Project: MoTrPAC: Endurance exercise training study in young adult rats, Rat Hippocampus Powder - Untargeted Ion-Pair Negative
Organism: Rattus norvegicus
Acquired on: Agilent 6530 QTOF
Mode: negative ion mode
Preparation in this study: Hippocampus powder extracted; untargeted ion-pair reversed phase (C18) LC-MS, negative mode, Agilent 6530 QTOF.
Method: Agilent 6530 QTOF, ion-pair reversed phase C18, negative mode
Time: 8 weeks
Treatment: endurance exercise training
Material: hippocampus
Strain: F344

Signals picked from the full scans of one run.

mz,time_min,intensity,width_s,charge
1004.013,14.32,1.7e3,24,1
1079.011,14.32,1.6e3,17,-
1021.010,14.32,1.5e3,17,-
988.001,14.32,1.4e3,10,-
954.998,14.32,1.3e3,23,-
972.991,14.32,1.2e3,10,-
467.271,14.34,3.6e3,19,-
1178.022,14.34,2.0e3,18,-
1108.018,14.34,1.9e3,12,-
1064.997,14.34,1.7e3,17,-
1059.000,14.34,1.6e3,13,-
1029.002,14.34,1.5e3,22,-
966.003,14.34,1.5e3,12,1
468.272,14.35,2.5e3,24,-
1138.027,14.35,2.5e3,17,-
1164.026,14.35,2.2e3,25,-
1106.023,14.35,2.2e3,17,-
1115.012,14.35,2.1e3,23,1
1068.021,14.35,2.0e3,26,1
1056.010,14.35,2.0e3,24,1
1136.031,14.35,2.0e3,21,-
472.244,14.35,1.9e3,11,-
1100.024,14.35,1.8e3,24,-
1072.018,14.35,1.8e3,15,-
1016.021,14.35,1.6e3,15,-
1073.001,14.35,1.5e3,14,-
1013.001,14.35,1.5e3,15,-
958.013,14.35,1.5e3,21,-
574.297,14.35,1.4e3,14,-
944.004,14.35,1.3e3,13,-
560.266,14.35,1.2e3,24,-
938.010,14.35,1.1e3,9,-
484.263,14.37,4.3e3,24,1
1193.006,14.37,2.3e3,11,1
1082.011,14.37,2.3e3,5,-
1181.010,14.37,2.2e3,20,-
1119.005,14.37,2.1e3,20,1
1136.016,14.37,2.0e3,18,-
1102.998,14.37,2.0e3,14,-
573.293,14.37,1.9e3,20,-
1024.023,14.37,1.9e3,22,-
1088.012,14.37,1.9e3,16,-
1124.999,14.37,1.8e3,11,-
1046.014,14.37,1.8e3,17,-
1157.007,14.37,1.7e3,16,-
1020.015,14.37,1.7e3,24,-
1016.003,14.37,1.6e3,9,-
132.919,14.37,1.6e3,9,-
1018.019,14.37,1.6e3,21,-
1014.989,14.37,1.5e3,9,-
990.994,14.37,1.5e3,7,-
972.010,14.37,1.4e3,12,-
998.021,14.37,1.4e3,15,-
389.987,14.37,1.2e3,23,-
1078.018,14.39,2.2e3,35,-
1172.028,14.39,2.1e3,17,-
1147.015,14.39,2.1e3,15,1
1126.029,14.39,1.9e3,21,-
1090.014,14.39,1.9e3,17,1
1152.030,14.39,1.9e3,30,-
1108.036,14.39,1.8e3,16,-
1194.040,14.39,1.8e3,12,-
1104.020,14.39,1.8e3,23,-
970.018,14.39,1.8e3,31,-
1028.017,14.39,1.8e3,22,-
1066.016,14.39,1.7e3,23,-
962.002,14.39,1.7e3,22,-
934.012,14.39,1.5e3,28,-
546.251,14.39,1.4e3,14,-
1025.006,14.39,1.3e3,19,-
987.001,14.39,1.3e3,14,-
520.064,14.39,1.2e3,4,-
931.001,14.39,1.1e3,14,-
656.814,14.40,3.6e3,10,-
327.186,14.40,2.8e3,20,-
981.999,14.40,2.5e3,24,-
1102.025,14.40,2.4e3,9,-
1070.014,14.40,2.2e3,16,-
1198.016,14.40,2.1e3,16,-
1186.029,14.40,2.1e3,24,-
1050.020,14.40,2.1e3,23,-
1180.027,14.40,2.1e3,24,-
1110.014,14.40,2.0e3,22,-
1162.034,14.40,2.0e3,14,-
1058.021,14.40,2.0e3,27,-
1034.009,14.40,2.0e3,22,-
1008.016,14.40,1.9e3,24,1
1188.022,14.40,1.9e3,11,-
1124.023,14.40,1.8e3,9,-
1106.999,14.40,1.8e3,10,-
992.015,14.40,1.8e3,23,-
1158.036,14.40,1.7e3,9,-
1032.008,14.40,1.7e3,11,1
1063.001,14.40,1.7e3,21,-
1030.016,14.40,1.6e3,23,-
387.013,14.40,1.4e3,20,-
617.278,14.40,1.4e3,6,-
958.997,14.40,1.4e3,20,1
989.000,14.40,1.3e3,20,-
925.991,14.40,1.2e3,13,-
1003.004,14.40,1.2e3,14,-
930.005,14.40,1.2e3,16,-
722.017,14.42,4.5e3,8,-
976.946,14.42,3.1e3,8,-
299.143,14.42,2.9e3,6,-
1061.919,14.42,2.6e3,10,-
379.145,14.42,2.6e3,9,-
1102.012,14.42,2.2e3,14,-
1060.015,14.42,2.2e3,24,-
1156.019,14.42,2.0e3,22,-
1196.025,14.42,2.0e3,14,-
1132.021,14.42,1.9e3,25,-
1190.018,14.42,1.9e3,13,-
1170.019,14.42,1.8e3,12,-
231.937,14.42,1.7e3,24,-
1077.011,14.42,1.7e3,4,-
990.003,14.42,1.6e3,10,-
542.296,14.42,1.6e3,17,-
461.144,14.42,1.5e3,8,-
787.223,14.42,1.5e3,7,-
952.000,14.42,1.4e3,18,-
1000.015,14.42,1.4e3,24,-
1088.998,14.42,1.3e3,11,-
940.008,14.42,1.2e3,24,-
1128.120,14.42,1.2e3,6,-
1146.897,14.44,2.5e3,10,-
1146.036,14.44,2.2e3,17,-
1170.032,14.44,2.0e3,21,-
1092.029,14.44,2.0e3,24,-
494.315,14.44,1.9e3,21,-
1014.013,14.44,1.9e3,9,-
1054.022,14.44,1.8e3,21,-
1099.009,14.44,1.8e3,13,-
1082.033,14.44,1.6e3,19,-
1042.153,14.44,1.5e3,7,-
1039.011,14.44,1.5e3,4,-
959.011,14.44,1.4e3,12,-
998.010,14.44,1.4e3,8,-
974.019,14.44,1.3e3,16,-
971.013,14.44,1.2e3,16,-
806.998,14.45,4.0e3,10,1
891.978,14.45,3.6e3,10,1
471.254,14.45,3.2e3,7,-
976.960,14.45,2.6e3,11,-
1185.023,14.45,2.3e3,24,-
1106.035,14.45,2.2e3,21,-
1084.023,14.45,2.2e3,7,-
412.308,14.45,2.1e3,5,-
299.148,14.45,2.1e3,4,-
1096.014,14.45,2.0e3,16,-
1184.026,14.45,2.0e3,24,-
1130.030,14.45,1.9e3,10,-
573.300,14.45,1.9e3,10,-
1064.012,14.45,1.9e3,12,-
1080.018,14.45,1.9e3,23,-
1010.015,14.45,1.8e3,21,-
1094.025,14.45,1.6e3,24,-
1006.018,14.45,1.6e3,18,-
857.988,14.45,1.5e3,4,-
957.180,14.45,1.4e3,7,-
468.098,14.45,1.4e3,11,-
1053.014,14.45,1.3e3,9,-
618.283,14.45,1.1e3,13,-
1081.003,14.45,1.1e3,8,-
554.288,14.45,1.1e3,10,-
562.343,14.47,5.0e3,8,1
475.303,14.47,4.5e3,5,1
983.966,14.47,3.9e3,9,-
809.575,14.47,2.6e3,9,-
496.295,14.47,2.5e3,20,-
1092.014,14.47,2.1e3,9,-
1112.011,14.47,2.0e3,9,-
556.265,14.47,1.8e3,11,-
1044.009,14.47,1.8e3,19,-
1197.031,14.47,1.6e3,8,-
872.198,14.47,1.6e3,7,-
667.233,14.47,1.5e3,4,-
390.301,14.47,1.3e3,16,-
595.294,14.47,1.2e3,5,-
574.289,14.47,1.1e3,20,-
503.370,14.49,3.4e3,6,-
1162.020,14.49,2.2e3,13,-
1061.993,14.49,2.1e3,11,-
1138.014,14.49,1.8e3,16,-
551.305,14.49,1.3e3,9,-
950.003,14.49,1.3e3,13,-
1158.018,14.50,2.0e3,13,-
872.009,14.50,2.0e3,6,-
1048.010,14.50,2.0e3,11,-
1098.018,14.50,1.9e3,17,-
586.315,14.50,1.8e3,19,-
1128.019,14.50,1.8e3,24,-
1186.039,14.50,1.8e3,15,-
542.304,14.50,1.8e3,17,-
1120.037,14.50,1.7e3,20,-
996.005,14.50,1.6e3,25,-
988.013,14.50,1.4e3,15,1
472.253,14.50,1.3e3,6,-
868.045,14.50,1.3e3,6,-
1016.022,14.50,1.2e3,6,-
